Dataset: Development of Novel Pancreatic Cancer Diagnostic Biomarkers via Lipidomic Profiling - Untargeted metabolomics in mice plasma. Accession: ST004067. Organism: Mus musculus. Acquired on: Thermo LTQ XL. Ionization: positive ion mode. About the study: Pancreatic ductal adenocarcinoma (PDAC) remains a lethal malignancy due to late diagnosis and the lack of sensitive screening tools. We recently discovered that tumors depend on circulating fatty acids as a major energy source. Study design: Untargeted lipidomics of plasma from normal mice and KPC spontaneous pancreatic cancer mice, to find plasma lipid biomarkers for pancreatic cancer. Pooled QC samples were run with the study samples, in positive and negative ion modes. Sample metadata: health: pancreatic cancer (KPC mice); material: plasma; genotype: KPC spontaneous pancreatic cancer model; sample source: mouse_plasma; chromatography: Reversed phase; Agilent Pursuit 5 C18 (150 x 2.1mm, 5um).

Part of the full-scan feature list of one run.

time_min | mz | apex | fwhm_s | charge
11.18 | 115.014 | 5.5e5 | 33 | -
11.26 | 461.354 | 4.8e5 | 10 | -
11.30 | 79.075 | 4.9e5 | 4 | -
11.33 | 83.046 | 4.9e5 | 5 | -
11.34 | 171.098 | 4.2e5 | 4 | -
11.42 | 282.174 | 4.6e5 | 10 | -
11.68 | 369.350 | 8.8e5 | 37 | -
11.68 | 115.014 | 5.2e5 | 4 | -
11.75 | 83.046 | 5.3e5 | 4 | -
11.86 | 629.577 | 1.1e6 | 18 | 1
12.15 | 522.558 | 8.5e5 | 12 | -
12.15 | 544.541 | 4.5e5 | 3 | -
12.39 | 79.075 | 4.4e5 | 3 | -
12.47 | 309.202 | 9.5e5 | 481 | -
12.48 | 282.174 | 5.0e5 | 9 | -
12.72 | 282.174 | 5.2e5 | 29 | -
12.73 | 171.098 | 4.6e5 | 20 | -
12.76 | 83.046 | 7.7e5 | 5 | -
12.76 | 79.075 | 5.5e5 | 10 | -
12.78 | 606.652 | 4.7e5 | 8 | -
12.81 | 226.950 | 4.6e5 | 4 | -
13.01 | 393.296 | 6.8e5 | 179 | -
13.01 | 83.046 | 6.4e5 | 13 | -
13.03 | 171.098 | 4.8e5 | 6 | -
13.14 | 282.174 | 4.6e5 | 6 | -
13.49 | 695.571 | 2.7e6 | 39 | 1
13.49 | 370.353 | 1.2e6 | 35 | -
13.50 | 533.524 | 7.6e6 | 15 | 1
13.53 | 369.349 | 4.6e6 | 41 | -
13.67 | 226.950 | 6.4e5 | 11 | -
14.06 | 282.174 | 5.1e5 | 17 | -
14.11 | 171.098 | 5.1e5 | 4 | -
14.18 | 83.046 | 5.6e5 | 5 | -
14.22 | 171.098 | 4.8e5 | 5 | -
14.59 | 171.098 | 4.9e5 | 13 | -
14.63 | 83.046 | 5.1e5 | 7 | -
14.63 | 158.963 | 4.8e5 | 6 | -
14.75 | 158.963 | 5.3e5 | 6 | -
14.77 | 393.296 | 7.2e5 | 218 | -
14.77 | 226.950 | 6.8e5 | 137 | -
14.77 | 282.174 | 5.6e5 | 69 | -
14.77 | 171.098 | 5.3e5 | 26 | -
14.80 | 83.046 | 6.8e5 | 12 | -
14.83 | 301.140 | 8.1e6 | 481 | -
14.83 | 281.171 | 3.9e6 | 482 | -
14.83 | 413.264 | 2.0e6 | 456 | 1
14.91 | 302.143 | 1.3e6 | 479 | -
14.91 | 365.301 | 1.0e6 | 463 | -
14.92 | 158.963 | 4.9e5 | 4 | -
15.20 | 83.046 | 5.2e5 | 4 | -
15.20 | 414.267 | 4.6e5 | 11 | -
15.28 | 171.098 | 4.4e5 | 9 | -
15.74 | 369.349 | 4.2e6 | 47 | -
15.74 | 671.570 | 3.2e6 | 39 | 1
15.77 | 370.353 | 1.3e6 | 40 | -
15.95 | 83.046 | 6.7e5 | 2 | -
16.02 | 143.045 | 1.2e6 | 445 | -
16.09 | 115.014 | 7.2e5 | 228 | -
16.13 | 561.555 | 1.5e6 | 17 | -
16.15 | 149.023 | 1.2e6 | 536 | -
16.15 | 282.174 | 6.0e5 | 6 | -
16.35 | 282.174 | 5.6e5 | 58 | -
16.40 | 171.098 | 5.1e5 | 19 | -
16.45 | 185.092 | 1.5e6 | 406 | -
16.45 | 209.051 | 1.2e6 | 547 | -
16.46 | 83.046 | 6.0e5 | 5 | -
16.65 | 79.075 | 4.9e5 | 9 | -
16.78 | 171.098 | 5.3e5 | 38 | -
16.83 | 79.075 | 4.4e5 | 5 | -
16.86 | 414.267 | 4.5e5 | 25 | -
17.35 | 195.035 | 7.6e5 | 22 | -
17.41 | 466.532 | 6.1e5 | 10 | -
17.45 | 171.098 | 3.3e5 | 3 | -
17.58 | 118.122 | 4.3e5 | 13 | -
17.59 | 226.950 | 3.3e6 | 14 | -
17.59 | 158.963 | 2.3e6 | 14 | -
17.59 | 90.976 | 1.2e6 | 14 | -
17.59 | 83.046 | 1.1e6 | 15 | -
17.59 | 294.937 | 7.0e5 | 13 | -
17.59 | 362.925 | 5.4e5 | 11 | -
17.60 | 134.117 | 5.5e5 | 13 | -
17.67 | 288.921 | 5.0e5 | 4 | -
17.67 | 220.933 | 5.5e5 | 8 | -
17.71 | 152.946 | 6.1e5 | 16 | -
17.75 | 205.074 | 5.7e6 | 11 | -
17.77 | 191.072 | 4.9e5 | 2 | -
17.77 | 274.974 | 4.9e5 | 4 | -
17.78 | 145.016 | 6.5e6 | 13 | -
17.78 | 189.096 | 3.4e6 | 7 | 1
17.78 | 161.065 | 9.0e5 | 7 | -
17.78 | 129.039 | 8.6e5 | 7 | -
17.78 | 177.043 | 7.4e5 | 9 | -
17.78 | 206.077 | 4.1e5 | 5 | -
17.79 | 163.027 | 4.7e5 | 7 | -
17.84 | 191.022 | 4.4e5 | 31 | -
17.84 | 185.092 | 4.4e5 | 38 | -
18.06 | 115.373 | 3.7e5 | 2 | -
18.21 | 115.367 | 2.9e5 | 7 | -
18.35 | 115.375 | 3.0e5 | 4 | -
18.49 | 185.092 | 2.2e5 | 5 | -
18.51 | 171.098 | 2.7e5 | 14 | -
18.66 | 115.362 | 3.4e5 | 8 | -
18.71 | 146.003 | 2.9e5 | 4 | -
18.80 | 149.022 | 4.8e5 | 61 | -
18.83 | 115.366 | 3.2e5 | 5 | -
18.94 | 115.372 | 3.4e5 | 4 | -
18.94 | 171.098 | 2.5e5 | 15 | -
19.02 | 115.365 | 3.0e5 | 6 | -
19.12 | 145.999 | 2.4e5 | 4 | -
19.15 | 171.098 | 2.3e5 | 7 | -
19.17 | 191.022 | 2.4e5 | 2 | -
19.21 | 171.098 | 2.6e5 | 9 | -
19.27 | 146.003 | 2.6e5 | 6 | -
19.29 | 149.034 | 5.3e5 | 3 | -
19.44 | 115.357 | 3.5e5 | 9 | -
19.45 | 191.022 | 2.6e5 | 11 | -
19.53 | 171.098 | 2.4e5 | 5 | -
19.62 | 115.366 | 3.1e5 | 2 | -
19.67 | 171.098 | 2.3e5 | 6 | -
19.72 | 171.098 | 2.5e5 | 6 | -
19.86 | 115.356 | 3.6e5 | 5 | -
